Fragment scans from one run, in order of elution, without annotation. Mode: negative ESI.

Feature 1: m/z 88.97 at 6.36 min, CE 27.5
-----
  88.10 | 5
  88.98 | 100
-----

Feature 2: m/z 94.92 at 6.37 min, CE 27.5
-----
  64.89 | 1
  94.98 | 100
-----

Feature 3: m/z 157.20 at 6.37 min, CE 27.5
-----
  60.93 | 1
  95.13 | 1
  96.98 | 1
  110.98 | 3
  111.94 | 2
  112.92 | 5
  114.21 | 2
  116.83 | 1
  138.95 | 7
  142.07 | 1
  157.03 | 100
-----

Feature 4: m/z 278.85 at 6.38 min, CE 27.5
-----
  234.97 | 100
  256.11 | 4
  259.98 | 6
  260.92 | 47
  268.95 | 6
  270.77 | 8
  279.04 | 9
-----

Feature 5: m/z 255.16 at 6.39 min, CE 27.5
-----
  236.90 | 100
  246.95 | 5
  255.00 | 17
-----

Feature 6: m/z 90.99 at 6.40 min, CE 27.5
-----
  59.01 | 5
  70.95 | 6
  88.99 | 5
  90.89 | 100
-----

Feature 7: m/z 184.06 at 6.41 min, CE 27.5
-----
  88.96 | 52
  96.99 | 13
  108.85 | 17
  137.10 | 28
  139.21 | 87
  140.18 | 10
  141.02 | 27
  150.86 | 10
  155.03 | 17
  164.91 | 100
  165.96 | 17
  167.19 | 16
  171.05 | 12
  174.93 | 10
-----

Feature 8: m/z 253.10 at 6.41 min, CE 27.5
-----
  175.05 | 5
  208.29 | 4
  230.87 | 4
  233.86 | 13
  234.89 | 100
  235.80 | 7
  253.18 | 13
-----

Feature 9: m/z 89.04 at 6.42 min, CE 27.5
-----
  88.97 | 100
-----

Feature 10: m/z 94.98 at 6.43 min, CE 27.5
-----
  94.23 | 8
  94.87 | 100
-----

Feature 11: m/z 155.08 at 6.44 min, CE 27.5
-----
  110.94 | 7
  135.93 | 4
  136.90 | 100
  155.06 | 33
-----

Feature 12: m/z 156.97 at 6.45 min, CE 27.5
-----
  97.27 | 1
  98.94 | 1
  111.08 | 2
  113.07 | 4
  137.86 | 1
  138.89 | 7
  156.96 | 100
-----

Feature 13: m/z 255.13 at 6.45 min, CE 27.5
-----
  235.87 | 7
  236.84 | 100
  238.15 | 7
  255.16 | 11
-----

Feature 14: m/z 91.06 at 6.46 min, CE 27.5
-----
  58.97 | 7
  70.95 | 7
  89.06 | 5
  90.90 | 100
-----

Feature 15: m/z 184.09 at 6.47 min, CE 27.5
-----
  68.93 | 9
  88.95 | 38
  96.83 | 10
  109.05 | 8
  110.81 | 7
  121.07 | 8
  123.06 | 5
  126.93 | 5
  139.03 | 100
  139.90 | 5
  141.02 | 24
  165.01 | 31
  165.86 | 7
  167.06 | 13
-----

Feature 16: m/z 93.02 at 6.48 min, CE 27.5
-----
  92.92 | 100
-----

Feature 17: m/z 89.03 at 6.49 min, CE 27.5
-----
  88.11 | 6
  89.00 | 100
-----

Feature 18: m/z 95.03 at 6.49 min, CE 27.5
-----
  94.18 | 6
  94.97 | 100
-----

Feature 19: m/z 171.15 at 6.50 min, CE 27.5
-----
  98.83 | 2
  109.03 | 2
  112.89 | 1
  124.98 | 6
  125.93 | 2
  127.10 | 16
  128.10 | 1
  129.06 | 2
  139.11 | 2
  143.11 | 1
  152.11 | 2
  153.05 | 16
  154.06 | 3
  171.12 | 100
-----

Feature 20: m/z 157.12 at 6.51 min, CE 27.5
-----
  86.89 | 1
  90.95 | 1
  95.01 | 1
  99.06 | 1
  111.09 | 1
  111.93 | 3
  113.08 | 8
  114.03 | 2
  128.92 | 1
  130.21 | 1
  136.93 | 1
  138.18 | 1
  138.97 | 2
  157.03 | 100
-----

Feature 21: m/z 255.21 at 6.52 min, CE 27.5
-----
  235.93 | 7
  236.86 | 100
  237.93 | 6
  246.01 | 5
  255.07 | 29
-----

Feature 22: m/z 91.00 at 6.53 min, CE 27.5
-----
  58.97 | 4
  70.96 | 8
  88.80 | 3
  90.91 | 100
-----

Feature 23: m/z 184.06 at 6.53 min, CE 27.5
-----
  68.93 | 18
  89.01 | 57
  101.15 | 15
  121.11 | 9
  123.14 | 7
  124.93 | 8
  139.06 | 100
  140.99 | 8
  151.35 | 10
  154.02 | 7
  155.07 | 30
  164.94 | 52
  165.88 | 10
  174.04 | 10
-----

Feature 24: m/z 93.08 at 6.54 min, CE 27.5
-----
  91.81 | 3
  92.93 | 100
-----

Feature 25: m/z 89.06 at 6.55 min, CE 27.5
-----
  71.06 | 1
  88.94 | 100
-----

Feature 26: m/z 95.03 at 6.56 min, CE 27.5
-----
  94.92 | 100
-----

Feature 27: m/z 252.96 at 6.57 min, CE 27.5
-----
  191.24 | 4
  209.07 | 6
  233.85 | 29
  234.87 | 100
  235.95 | 7
  243.93 | 8
  253.09 | 13
-----

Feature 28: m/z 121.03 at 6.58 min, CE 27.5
-----
  77.05 | 4
  92.89 | 2
  120.87 | 100
-----

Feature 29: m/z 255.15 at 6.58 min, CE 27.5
-----
  236.88 | 100
  246.89 | 7
  255.02 | 14
-----

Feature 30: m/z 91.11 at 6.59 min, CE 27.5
-----
  58.95 | 6
  70.97 | 9
  88.93 | 4
  91.02 | 100
-----

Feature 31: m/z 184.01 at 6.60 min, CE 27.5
-----
  68.95 | 20
  89.00 | 78
  94.96 | 11
  97.14 | 8
  101.11 | 8
  124.66 | 49
  132.05 | 13
  138.93 | 100
  140.09 | 26
  141.20 | 12
  152.99 | 13
  155.16 | 12
  165.03 | 63
  165.93 | 11
-----

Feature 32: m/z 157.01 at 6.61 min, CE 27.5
-----
  70.90 | 1
  95.07 | 1
  112.05 | 3
  113.04 | 7
  124.86 | 1
  137.95 | 1
  139.05 | 7
  157.09 | 100
-----

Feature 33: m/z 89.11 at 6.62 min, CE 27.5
-----
  88.01 | 7
  88.92 | 100
-----

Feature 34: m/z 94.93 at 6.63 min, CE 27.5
-----
  94.05 | 7
  94.89 | 100
-----

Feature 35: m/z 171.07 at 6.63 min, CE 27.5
-----
  76.03 | 3
  82.64 | 2
  99.05 | 2
  109.03 | 2
  125.16 | 8
  126.21 | 6
  126.92 | 26
  128.01 | 3
  142.96 | 3
  151.54 | 4
  153.04 | 24
  154.11 | 3
  155.65 | 2
  170.99 | 100
-----

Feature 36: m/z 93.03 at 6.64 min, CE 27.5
-----
  93.00 | 100
-----

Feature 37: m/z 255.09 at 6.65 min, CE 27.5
-----
  210.98 | 9
  236.32 | 22
  236.94 | 100
  237.85 | 12
  245.89 | 18
  246.56 | 7
  255.10 | 42
-----

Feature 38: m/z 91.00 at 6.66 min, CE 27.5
-----
  58.98 | 4
  70.89 | 8
  88.99 | 3
  91.01 | 100
-----

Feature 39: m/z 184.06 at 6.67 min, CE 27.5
-----
  69.02 | 15
  89.02 | 74
  101.10 | 23
  111.10 | 10
  125.06 | 21
  136.98 | 20
  139.01 | 100
  140.03 | 13
  141.12 | 9
  150.87 | 21
  154.80 | 20
  165.01 | 40
  166.02 | 24
  167.23 | 17
-----

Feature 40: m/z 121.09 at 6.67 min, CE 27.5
-----
  77.02 | 3
  120.89 | 100
-----

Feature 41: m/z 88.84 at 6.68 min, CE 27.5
-----
  88.04 | 10
  88.93 | 100
-----

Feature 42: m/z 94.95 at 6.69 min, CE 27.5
-----
  93.94 | 5
  94.91 | 100
-----

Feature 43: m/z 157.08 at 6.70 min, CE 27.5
-----
  72.91 | 1
  82.89 | 1
  101.00 | 2
  101.95 | 1
  110.95 | 1
  112.03 | 1
  113.00 | 6
  127.90 | 1
  138.00 | 1
  139.05 | 8
  157.03 | 100
-----

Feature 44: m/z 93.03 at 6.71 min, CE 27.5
-----
  93.01 | 100
-----

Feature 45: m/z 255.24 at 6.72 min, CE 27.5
-----
  209.86 | 4
  211.09 | 10
  236.94 | 100
  237.92 | 13
  245.98 | 7
  247.04 | 17
  255.22 | 16
-----

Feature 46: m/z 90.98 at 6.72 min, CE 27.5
-----
  59.06 | 6
  70.92 | 6
  88.96 | 3
  91.04 | 100
-----

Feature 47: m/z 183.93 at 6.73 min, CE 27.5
-----
  88.89 | 63
  101.06 | 15
  102.16 | 5
  120.92 | 16
  125.13 | 5
  139.03 | 100
  140.06 | 25
  140.68 | 5
  151.02 | 4
  165.05 | 71
  166.07 | 10
  168.05 | 7
  168.99 | 7
-----

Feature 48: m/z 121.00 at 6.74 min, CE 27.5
-----
  76.90 | 3
  78.05 | 1
  106.74 | 1
  120.95 | 100
-----

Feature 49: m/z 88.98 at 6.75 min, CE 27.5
-----
  70.95 | 1
  88.90 | 100
-----

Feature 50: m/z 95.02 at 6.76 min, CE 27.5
-----
  93.96 | 5
  95.01 | 100
-----

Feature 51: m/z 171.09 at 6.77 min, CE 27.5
-----
  58.81 | 4
  78.87 | 2
  85.05 | 3
  97.14 | 1
  99.12 | 3
  113.14 | 3
  125.00 | 6
  126.03 | 6
  127.05 | 22
  128.28 | 3
  152.48 | 4
  153.21 | 14
  161.20 | 3
  171.08 | 100
-----

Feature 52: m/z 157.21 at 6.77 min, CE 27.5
-----
  94.88 | 1
  111.43 | 1
  112.21 | 2
  113.11 | 7
  130.16 | 1
  139.00 | 7
  140.14 | 1
  157.02 | 100
-----

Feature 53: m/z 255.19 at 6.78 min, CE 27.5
-----
  174.13 | 5
  184.88 | 5
  193.11 | 4
  200.00 | 5
  211.27 | 5
  233.08 | 6
  235.81 | 13
  236.94 | 100
  245.98 | 51
  255.11 | 40
-----

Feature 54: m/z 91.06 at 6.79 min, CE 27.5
-----
  58.98 | 7
  70.99 | 11
  89.00 | 5
  90.94 | 100
-----

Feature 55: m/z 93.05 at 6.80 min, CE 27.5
-----
  92.97 | 100
-----

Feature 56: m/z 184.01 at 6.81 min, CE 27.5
-----
  69.07 | 7
  87.15 | 9
  88.93 | 74
  91.77 | 7
  97.08 | 9
  98.03 | 6
  100.97 | 34
  120.89 | 17
  122.94 | 6
  138.99 | 83
  141.01 | 20
  153.04 | 13
  165.02 | 100
  165.76 | 18
-----

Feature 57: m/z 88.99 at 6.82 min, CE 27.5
-----
  70.92 | 1
  88.85 | 100
-----

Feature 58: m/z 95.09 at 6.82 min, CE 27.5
-----
  93.86 | 6
  94.97 | 100
-----

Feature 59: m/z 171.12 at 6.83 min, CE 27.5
-----
  75.97 | 1
  82.98 | 2
  98.91 | 2
  124.41 | 2
  125.05 | 4
  126.07 | 2
  127.08 | 18
  127.95 | 3
  138.99 | 3
  142.96 | 2
  152.02 | 3
  152.97 | 14
  154.09 | 14
  170.95 | 100
-----

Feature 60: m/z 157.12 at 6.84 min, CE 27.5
-----
  85.87 | 1
  95.05 | 1
  100.93 | 2
  112.13 | 2
  112.99 | 5
  114.00 | 1
  116.80 | 2
  127.02 | 1
  128.02 | 1
  137.95 | 1
  139.10 | 6
  157.04 | 100
-----

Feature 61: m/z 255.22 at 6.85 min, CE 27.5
-----
  165.10 | 4
  211.11 | 10
  236.36 | 30
  236.98 | 100
  238.02 | 6
  238.89 | 5
  246.03 | 4
  247.11 | 8
  255.28 | 57
-----

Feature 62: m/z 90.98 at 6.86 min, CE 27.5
-----
  59.04 | 4
  70.98 | 9
  88.93 | 4
  90.95 | 100
-----

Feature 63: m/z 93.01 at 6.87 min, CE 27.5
-----
  93.01 | 100
-----

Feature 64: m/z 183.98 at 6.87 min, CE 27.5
-----
  57.05 | 12
  68.68 | 5
  89.03 | 42
  95.36 | 8
  100.89 | 5
  109.10 | 9
  113.21 | 7
  124.14 | 9
  134.89 | 10
  139.05 | 100
  140.38 | 15
  155.20 | 14
  164.97 | 78
  165.71 | 24
-----

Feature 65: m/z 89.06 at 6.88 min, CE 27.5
-----
  88.14 | 8
  88.98 | 100
-----

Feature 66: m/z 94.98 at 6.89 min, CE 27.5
-----
  94.00 | 11
  94.96 | 100
-----

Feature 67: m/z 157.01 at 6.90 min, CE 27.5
-----
  98.77 | 1
  100.76 | 2
  111.13 | 1
  112.00 | 1
  113.00 | 7
  117.06 | 1
  127.10 | 1
  128.01 | 1
  138.15 | 3
  139.04 | 9
  157.18 | 100
-----

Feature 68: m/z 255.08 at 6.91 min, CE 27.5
-----
  210.91 | 6
  236.04 | 22
  236.86 | 100
  237.81 | 11
  245.51 | 15
  255.02 | 33
-----

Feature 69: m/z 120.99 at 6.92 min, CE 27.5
-----
  76.73 | 4
  100.92 | 1
  121.02 | 100
-----

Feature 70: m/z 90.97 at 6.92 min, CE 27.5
-----
  58.98 | 6
  71.01 | 7
  88.93 | 5
  90.92 | 100
-----

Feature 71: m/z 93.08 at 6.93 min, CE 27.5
-----
  92.88 | 100
-----

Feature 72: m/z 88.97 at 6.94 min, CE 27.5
-----
  70.93 | 1
  88.91 | 100
-----

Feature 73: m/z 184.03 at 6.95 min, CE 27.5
-----
  69.03 | 18
  89.03 | 47
  97.05 | 11
  100.98 | 15
  114.04 | 10
  124.94 | 4
  139.14 | 100
  140.08 | 9
  141.21 | 5
  151.09 | 8
  164.91 | 75
  165.87 | 17
  167.11 | 7
-----

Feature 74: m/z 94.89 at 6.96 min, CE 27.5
-----
  94.31 | 15
  95.05 | 100
-----

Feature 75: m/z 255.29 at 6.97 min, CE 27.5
-----
  211.13 | 7
  227.08 | 5
  237.04 | 100
  245.39 | 10
  246.14 | 28
  246.94 | 5
  255.14 | 36
-----

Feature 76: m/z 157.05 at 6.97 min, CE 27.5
-----
  87.01 | 1
  96.85 | 1
  110.91 | 1
  111.95 | 1
  113.03 | 9
  123.90 | 1
  136.12 | 1
  138.06 | 1
  138.98 | 4
  157.04 | 100
-----

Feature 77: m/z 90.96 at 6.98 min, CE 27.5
-----
  58.99 | 4
  70.90 | 9
  88.92 | 4
  90.96 | 100
-----

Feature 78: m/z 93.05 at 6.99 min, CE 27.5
-----
  92.91 | 100
-----

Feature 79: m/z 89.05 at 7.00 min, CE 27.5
-----
  88.88 | 100
-----

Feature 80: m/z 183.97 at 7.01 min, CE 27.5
-----
  68.99 | 12
  89.00 | 54
  97.07 | 23
  109.09 | 19
  123.00 | 20
  124.66 | 25
  138.25 | 8
  139.07 | 100
  140.05 | 40
  152.80 | 9
  155.09 | 15
  165.02 | 85
  165.97 | 15
  171.97 | 15
-----

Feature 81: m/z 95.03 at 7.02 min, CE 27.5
-----
  94.87 | 100
-----

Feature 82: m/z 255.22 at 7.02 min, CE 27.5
-----
  193.12 | 7
  211.16 | 10
  236.01 | 4
  236.93 | 100
  238.02 | 15
  245.86 | 9
  246.67 | 18
  255.24 | 53
-----

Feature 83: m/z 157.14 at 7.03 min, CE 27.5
-----
  69.02 | 1
  70.96 | 1
  85.08 | 1
  111.09 | 4
  112.05 | 2
  112.95 | 7
  113.92 | 1
  125.18 | 2
  139.06 | 10
  156.99 | 100
-----

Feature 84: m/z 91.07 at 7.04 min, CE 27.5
-----
  59.02 | 4
  70.89 | 6
  88.95 | 2
  90.95 | 100
-----

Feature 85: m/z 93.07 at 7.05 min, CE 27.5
-----
  92.89 | 100
-----

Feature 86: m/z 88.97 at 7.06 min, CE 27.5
-----
  89.00 | 100
-----

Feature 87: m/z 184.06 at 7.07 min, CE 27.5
-----
  52.77 | 21
  56.97 | 13
  81.10 | 11
  88.91 | 55
  91.99 | 8
  101.10 | 10
  113.06 | 19
  123.03 | 20
  125.03 | 9
  139.06 | 100
  140.25 | 31
  141.00 | 48
  155.14 | 12
  164.96 | 55
-----

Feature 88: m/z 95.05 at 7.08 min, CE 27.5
-----
  76.99 | 1
  94.86 | 100
-----

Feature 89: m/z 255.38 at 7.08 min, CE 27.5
-----
  155.44 | 4
  180.04 | 9
  211.18 | 6
  229.08 | 5
  236.87 | 100
  238.11 | 7
  246.05 | 15
  247.06 | 22
-----

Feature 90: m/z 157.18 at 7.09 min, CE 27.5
-----
  58.88 | 1
  96.20 | 2
  100.99 | 1
  101.88 | 1
  111.02 | 1
  112.05 | 3
  112.91 | 8
  113.90 | 2
  127.97 | 1
  137.88 | 5
  139.01 | 16
  139.94 | 1
  157.08 | 100
-----

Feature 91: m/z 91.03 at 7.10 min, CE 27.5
-----
  58.98 | 5
  70.99 | 7
  88.88 | 5
  90.90 | 100
-----

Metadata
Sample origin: Rattus norvegicus
Acquired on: Thermo Q Exactive Orbitrap
Material: brain tissue
Method: negative mode, reversed phase C18-PFP
Run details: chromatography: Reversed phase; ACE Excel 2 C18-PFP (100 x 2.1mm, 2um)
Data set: Cocaine administration and withdrawal
